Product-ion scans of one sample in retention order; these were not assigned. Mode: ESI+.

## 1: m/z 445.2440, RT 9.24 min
443.3337:999 445.2398:547 399.2349:141 195.9676:86 443.2943:86 184.8943:80 385.1656:68 107.9660:66 95.0828:64 443.0418:60 172.9801:54 191.0216:52 205.0284:52 123.0462:48 232.1010:48 389.1711:46 397.0775:46 226.9519:44

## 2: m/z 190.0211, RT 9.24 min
87.9768:999 104.0071:978 149.0887:393 147.0901:373 105.0337:283 105.0020:262 162.1087:242 122.0162:232 172.0353:222 122.0553:212 173.0007:212 107.0629:192 172.0808:182 175.9634:172 190.0181:172 130.0285:161

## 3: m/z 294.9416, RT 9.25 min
90.9751:999 158.9650:728 293.1399:219 226.9587:193 237.1124:132 166.0882:113 207.0950:103 123.0431:93 293.1041:93 179.0653:87 182.0899:87 293.1659:87 172.0869:84 293.2065:84 108.9886:81 285.2909:81 236.0944:77 169.0357:71

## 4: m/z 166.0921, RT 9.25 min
124.0872:999 166.0961:898 148.0874:86 125.0888:55 125.0746:47 149.0847:30 82.0271:18 109.0772:17 84.0423:14 123.0910:14 125.0358:14 83.0610:13

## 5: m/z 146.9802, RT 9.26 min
123.9636:999 146.9804:637 130.0248:88 104.0459:74 133.9432:69 133.9582:65 87.0168:39 93.0631:39 82.9368:36 132.0707:27

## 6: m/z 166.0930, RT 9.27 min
124.0861:999 148.0858:35 147.0886:34 126.1105:23 107.0601:21 125.0686:21 123.0487:19 83.0574:15 125.0845:15 108.0668:15 124.1537:15 151.0099:14 80.9460:13 82.0651:13 126.0533:13 126.0709:13 81.0398:12

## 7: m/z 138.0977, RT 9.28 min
110.0721:999 120.0789:540 116.9727:426 121.0776:426

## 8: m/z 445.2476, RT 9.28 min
443.3378:999 399.2344:180 400.2370:134 195.9710:97 80.9471:86 205.1094:81 123.0400:75 132.9848:75 182.9416:75 211.0920:75 227.9599:73 418.1732:67 312.0033:62 320.9395:62 335.1034:62 107.9671:56 175.0300:56 213.9855:56

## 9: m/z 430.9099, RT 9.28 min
226.9506:999 429.2776:555 429.3156:494 428.3092:371 90.9790:254 227.9553:190 158.9621:174 165.0887:144 429.3763:144 87.9749:120 165.0298:120 329.1621:107 218.9208:100 229.0074:100 428.3772:100 360.9754:90 198.9953:74 216.9219:74

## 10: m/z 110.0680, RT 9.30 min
110.0708:999 106.0148:59

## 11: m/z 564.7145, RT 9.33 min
561.3282:999 564.7188:440 158.9645:424 310.3159:424 226.9481:405 90.9764:373 562.3260:303 544.5148:278 562.3951:265 282.2786:233 337.1040:217 281.2992:198 515.3384:182 362.9311:172 81.0314:160 561.3897:150 299.3076:140 561.2593:134

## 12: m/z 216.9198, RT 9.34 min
80.9471:999 90.9763:718 175.1912:272 200.0928:272 161.0693:252 105.0695:223 157.0965:223 162.0818:194 103.9959:165

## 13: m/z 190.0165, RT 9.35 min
104.0085:999 87.9766:905 104.9993:523 147.0125:492 92.0487:359 107.0606:281 160.0888:258 84.0487:234 109.0745:211 148.0082:203 132.0625:180 151.1111:180 190.0203:180 175.1128:172 103.9870:164 149.1060:156 149.9260:133 173.0838:125

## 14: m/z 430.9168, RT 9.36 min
226.9486:999 90.9759:585 429.2810:563 429.3181:554 428.3118:484 158.9621:347 294.9372:159 230.9532:124 412.2523:115 318.8815:102 428.9435:95 428.2437:92 211.0720:89 313.1750:73 319.0461:73 429.1885:73 224.0516:70 227.9568:70

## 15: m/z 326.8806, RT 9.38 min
90.9756:999 158.9643:436 325.1662:93 191.0140:57 193.0805:52 105.9917:46 176.9836:45 121.0951:44 127.1480:38 189.9907:36 213.9440:36 120.0810:33 310.2238:33 100.1078:32 104.9909:32 190.8961:32 197.0295:30 285.9655:26

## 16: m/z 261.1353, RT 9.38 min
261.1328:999 90.9765:325 126.0241:171 158.9671:72 92.9764:69 161.1269:64 204.0995:64 80.9469:59 215.1148:59 218.1363:55 204.0710:52 215.9939:52 220.1635:52 86.1030:47 259.2681:47 128.0481:45

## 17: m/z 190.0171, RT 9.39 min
104.0083:999 87.9722:218 148.0867:207 122.0212:156 147.0110:110 149.1115:102 132.0535:85 104.0422:68 105.0051:65 149.0148:65 126.0262:62 176.1224:59 104.9906:57 150.0992:54 190.0148:54 149.0861:48

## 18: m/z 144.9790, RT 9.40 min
121.9654:999 144.9824:274 131.9606:107 85.0378:57 123.9640:55 86.0381:18 117.9582:17 122.9686:16 129.0786:15 123.9442:14 103.0741:12

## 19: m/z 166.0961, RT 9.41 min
166.0981:999 124.0855:986 125.0822:147 148.0828:90 84.0423:48 107.0647:41 85.0377:34 149.0774:34 136.0935:26 83.0583:24 127.0605:23 81.0408:22 108.0812:22 149.0180:22

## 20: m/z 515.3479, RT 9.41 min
515.3553:999 512.5083:168 295.8906:111 195.9698:109 256.2633:104 495.5037:98 512.4093:98 284.2527:95 469.2731:89 155.1095:79 175.9509:73 209.8281:73 284.3008:73 296.8951:73 496.3715:73 399.9289:70 188.0324:68 331.9486:68

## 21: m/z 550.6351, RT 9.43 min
226.9514:999 536.5109:799 264.2708:766 212.0442:749 216.9208:683 547.3683:633 362.9300:599 170.0313:533 235.9634:533 152.9664:483 83.0835:466 425.2120:466 192.0831:450 186.9277:433 221.1102:433 299.3549:433 217.0394:416 270.3171:416

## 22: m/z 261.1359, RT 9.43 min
90.9764:999 158.9657:482 171.0842:317 251.9007:306 147.0779:235 205.0547:235 215.0481:223 243.1323:223 176.0842:200

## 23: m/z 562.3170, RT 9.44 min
559.5206:999 559.3795:915 560.3782:703 226.9524:477 282.2822:349 158.9632:309 560.5378:274 559.8770:216 560.3033:212 190.0241:203 337.1084:199 310.3047:177 295.9024:168 457.2917:163 516.3333:159 184.8910:150 355.2705:150 90.9745:137

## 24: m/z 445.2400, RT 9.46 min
443.3358:999 445.2443:930 331.9452:144 226.9528:129 158.9637:112 332.9483:92 399.2391:89 101.0692:82 87.0417:79 234.1711:79 358.0425:79 389.1655:74 184.8876:72 191.1024:67 377.9865:67 379.1805:67 216.9172:64 262.0921:62

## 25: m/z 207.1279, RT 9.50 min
207.1250:999 165.1155:386 148.0839:255 124.0858:178 149.0655:154 180.0786:121 150.0693:107 152.0531:107 166.0958:101 149.0997:97 161.0882:94 123.0936:84 191.1048:80 129.0436:70 166.0470:64 167.1026:57

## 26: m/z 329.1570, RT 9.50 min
329.1548:999 207.1288:177 197.0825:148 90.9754:143 327.2008:118 137.0604:114 190.0120:105 327.1334:105 240.2702:83 165.1166:78 327.1650:74 286.0604:67 283.1525:65 268.1680:63 155.0271:58 152.1135:56 158.9651:56 183.0591:54

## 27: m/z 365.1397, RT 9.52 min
365.1351:999 158.9652:104 226.9509:101 363.1685:75 193.1172:74 162.9999:62 303.1523:55 213.9812:43 363.2162:43 145.0471:40 149.0188:38 317.2019:38 253.9283:37 363.1379:37 90.9738:35 223.0908:35 301.2746:34 305.1662:34

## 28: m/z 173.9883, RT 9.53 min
173.9890:999 136.0941:759 133.0846:699 131.0597:599 146.0745:599 87.9732:340

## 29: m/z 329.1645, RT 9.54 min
90.9759:999 207.1228:500 197.0769:477 159.0941:325 123.0412:310 158.9645:303 327.1914:295 327.1315:257 135.0026:250 149.0560:242 327.0946:242 327.3855:235 184.0865:220 87.9763:204 240.2672:197 173.1301:189 184.9785:189 240.9776:189

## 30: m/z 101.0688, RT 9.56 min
101.0705:999 84.0884:33 83.0805:22

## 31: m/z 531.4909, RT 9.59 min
531.4867:999 226.9491:210 158.9641:93 90.9769:83 263.9531:57 436.9362:55 191.0137:47 326.9439:39 213.9811:36 436.9698:36 333.8623:29 372.0288:28 219.9289:26 465.0996:26 242.9239:26 335.9681:26 348.9058:26 155.9662:25

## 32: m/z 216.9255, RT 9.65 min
80.9464:999 90.9760:374 174.1032:237 175.1267:166 178.0967:137 198.1892:118 170.9615:95 137.0919:90 176.0607:90 92.9854:85

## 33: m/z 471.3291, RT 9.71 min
471.3264:999 404.9742:136 469.3069:134 191.0172:131 147.0160:103 269.0798:103 469.2542:100 233.0297:98 226.9508:90 178.1043:88 216.9251:82 184.9097:80 296.8987:77 468.3348:77 190.0219:75 89.0602:72 457.3242:72 148.0130:70

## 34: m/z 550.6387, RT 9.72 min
547.3579:999 158.9554:650 429.0049:634 366.7624:603 206.1276:571 335.2417:571 355.2289:555 77.9664:508 153.0481:476 218.9308:476 305.1469:476 273.1722:460 124.0853:444 149.1259:444 391.2556:444 191.0230:428 239.0491:428 263.1710:428

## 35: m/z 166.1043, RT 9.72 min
124.0860:999 148.0906:84 125.0726:76 125.0876:67 83.0583:37 84.0462:27 149.0865:27 138.1013:22 109.0675:21 80.9474:18 107.0608:18 149.0706:18 164.0842:18 121.1008:15 80.0420:14 81.0443:14 151.0097:14 106.9034:12

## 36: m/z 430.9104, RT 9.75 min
226.9491:999 429.2844:559 90.9765:301 227.9610:220 158.9644:173 80.9461:118 379.3661:100 172.1250:94 226.8622:92 216.9212:89 143.1355:87 206.9028:87 190.9031:81 294.1450:73 278.9463:71 412.3383:71 252.1318:68 237.9778:66

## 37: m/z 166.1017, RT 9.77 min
166.0979:999 124.0865:919 125.0829:159 148.0842:47 107.0603:42 83.0563:35 151.0145:29 138.0932:25 84.0419:22 84.0245:22 77.9500:20 121.0638:19 123.0878:19 109.0773:16 150.1107:15 150.0698:14 149.0817:13

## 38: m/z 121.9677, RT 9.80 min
122.0958:999 121.9648:794 122.0699:296 121.0824:205 121.0396:102

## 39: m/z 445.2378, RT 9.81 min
445.2413:999 443.3343:531 443.2697:133 331.9417:108 226.9524:96 208.8993:67 255.1197:66 399.9392:65 242.9262:63 216.9227:55 443.2145:55 195.9674:53 170.0287:51 381.1554:47 261.1689:44 213.9855:40 172.9769:38 300.8893:37

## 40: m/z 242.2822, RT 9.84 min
90.9789:999 184.8942:588 107.9667:506 163.0923:465 87.9723:411 125.0716:397 176.1080:397 197.0754:342 174.0652:301 213.9801:301 201.1006:287 195.9756:274 226.1075:246

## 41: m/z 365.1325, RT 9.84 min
365.1333:999 158.9653:343 90.9754:267 226.9522:223 162.9911:95 123.0455:88 363.2200:76 173.0786:70 217.0811:70 298.9814:70 159.9695:63 163.0758:60 227.9448:60 183.0648:58 199.1290:56 363.3520:56 322.9700:53 102.9758:51

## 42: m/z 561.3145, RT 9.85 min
559.3879:999 559.5214:634 226.9581:144 515.3376:139 282.2816:125 516.3120:117 370.0977:104 181.0867:91 249.1091:91 546.5166:91 415.2314:85 251.1335:83 559.3359:83 90.9796:77 303.9792:77 489.3058:77 226.9331:75 479.5219:75

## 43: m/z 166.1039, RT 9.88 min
124.0863:999 125.0867:176 107.0605:89 83.0583:54 124.0569:48 84.0434:47 126.0705:39 148.0875:37 149.0733:37 158.7990:28 123.0687:26 157.1903:24 81.0441:22 123.0891:22 111.0537:18 85.0407:17 127.0890:15

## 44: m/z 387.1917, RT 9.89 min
387.1969:999 385.2583:719 385.2961:212 385.1910:185 341.1985:122 179.1039:98 191.0179:98 151.0151:87 259.0067:84 127.0273:81 174.9963:81 169.9881:76 123.0398:73 163.9598:73 316.9209:73 223.0911:65 346.9663:65 351.8874:65

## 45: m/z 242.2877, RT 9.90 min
242.2854:999 90.9749:101 160.0798:59 85.1006:50 195.9703:48 107.9646:34

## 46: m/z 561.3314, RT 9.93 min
561.3242:999 559.5159:679 559.3796:579 515.3184:171 226.9495:107 90.9786:102 282.2815:97 158.9620:81 559.3196:80 122.9899:64 195.9667:64 326.8797:62 452.7122:60 514.0012:59 247.0491:57 515.2822:57 190.0160:55 559.2854:54

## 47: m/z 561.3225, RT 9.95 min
559.5167:999 559.3828:679 561.3258:457 226.9549:195 158.9664:156 90.9748:98 515.3125:83 423.9695:79 558.4915:75 559.2972:71 490.9627:67 234.0098:62 516.3221:62 284.0916:60 457.2920:60 230.9840:58 305.1081:58 148.0090:56

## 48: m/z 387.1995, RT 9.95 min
387.1994:999 385.2523:216 341.1953:152 80.9478:101 385.2933:96 169.0358:70 385.2197:65 191.0137:57 255.1239:57 385.1845:55 101.0734:50 252.9636:45 192.0204:42 155.9767:39 255.0627:37 219.0107:36 137.0560:35 343.9485:34

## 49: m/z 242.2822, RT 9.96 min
242.2846:999 173.9867:103 172.9812:90 87.9753:80 133.9733:71 197.0347:71 213.9839:61 174.9275:46 90.9749:44

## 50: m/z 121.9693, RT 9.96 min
121.9669:999 122.0982:507 122.0602:110 122.0447:87 121.0626:82

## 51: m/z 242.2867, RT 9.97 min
242.2871:999 107.9639:116 175.9609:79 184.8870:66 80.9461:59 158.9668:53 175.0352:48 228.1156:44 173.9848:42 182.0946:40

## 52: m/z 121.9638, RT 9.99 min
122.0959:999 121.9651:751 122.0731:311 121.0723:86

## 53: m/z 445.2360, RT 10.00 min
445.2400:999 443.3326:309 195.9731:124 399.9340:110 331.9416:84 399.2350:78 263.9603:69 226.9588:63 213.9790:61 276.9503:59 237.1483:49 180.1064:42 298.0142:39 90.9754:35 137.0990:32 173.0257:32 210.8841:32 243.9499:32

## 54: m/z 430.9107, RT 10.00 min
226.9520:999 429.2785:599 158.9651:360 90.9767:320 428.3050:203 429.3212:202 428.2568:102 428.1868:64 295.9030:60 385.2255:57 217.0909:52 236.9513:50 151.8740:48 295.1181:48 89.0601:46 110.0682:46 141.0849:46 317.9628:46

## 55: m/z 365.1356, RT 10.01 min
365.1373:999 226.9538:471 158.9636:445 90.9753:389 363.1674:78 162.9959:67 235.1303:56 229.0041:51 305.2924:42 317.8902:42 134.0394:39 211.0976:39 295.1200:38 147.0173:37 254.1062:36 305.1737:36 304.1583:34 243.0634:33

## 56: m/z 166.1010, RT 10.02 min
166.0981:999 124.0867:991 125.0732:75 125.0851:63 148.0837:48 84.0443:35 121.0795:33 151.0080:25 98.0580:24 85.0407:21 107.0540:21 107.9973:21 123.0773:20 97.0862:19 81.0409:18 80.9464:18 101.0711:18 149.0704:16

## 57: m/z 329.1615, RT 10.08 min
329.1568:999 90.9759:445 158.9637:242 207.1242:112 327.1718:61 197.0749:58 125.0245:56 283.1490:54 326.9810:50 201.0227:48 95.0494:47 176.9767:47 260.9613:47 148.0916:45 327.2146:45 208.0365:43 255.1168:43 186.0800:41

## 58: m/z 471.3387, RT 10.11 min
148.0093:999 301.0162:803 90.9780:784 469.2978:784 215.9826:744 191.0149:725 104.0096:686 147.0117:686 255.1105:666 161.0486:627 469.4037:588 332.9364:568 403.0554:568 467.5205:568 406.0182:529 432.8782:529 407.2456:509 133.0831:490

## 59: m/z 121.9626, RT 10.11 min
122.0953:999 121.9651:705 122.0726:266 121.0782:73 121.0986:66

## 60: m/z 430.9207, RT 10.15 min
226.9515:999 429.2845:481 158.9656:351 90.9767:331 428.3163:302 363.0006:99 428.2473:97 215.0498:77 249.1558:75 427.2710:73 90.9608:70 428.2189:70 429.1943:70 135.0006:65 429.3851:65 184.8885:63 227.9517:63 362.9285:63

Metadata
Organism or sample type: Homo sapiens
Acquired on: impact
Study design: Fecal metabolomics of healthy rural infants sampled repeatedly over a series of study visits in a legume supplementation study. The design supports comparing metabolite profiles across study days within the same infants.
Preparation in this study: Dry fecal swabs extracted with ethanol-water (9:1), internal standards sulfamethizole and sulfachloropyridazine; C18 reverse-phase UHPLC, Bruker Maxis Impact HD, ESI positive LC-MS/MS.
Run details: method: C18 reverse phase, ESI positive, Maxis Impact HD; time: day 0; clinical group: healthy; extract: ethanol-water (9:1); material: feces
Data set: Malawi Legume Study
Repository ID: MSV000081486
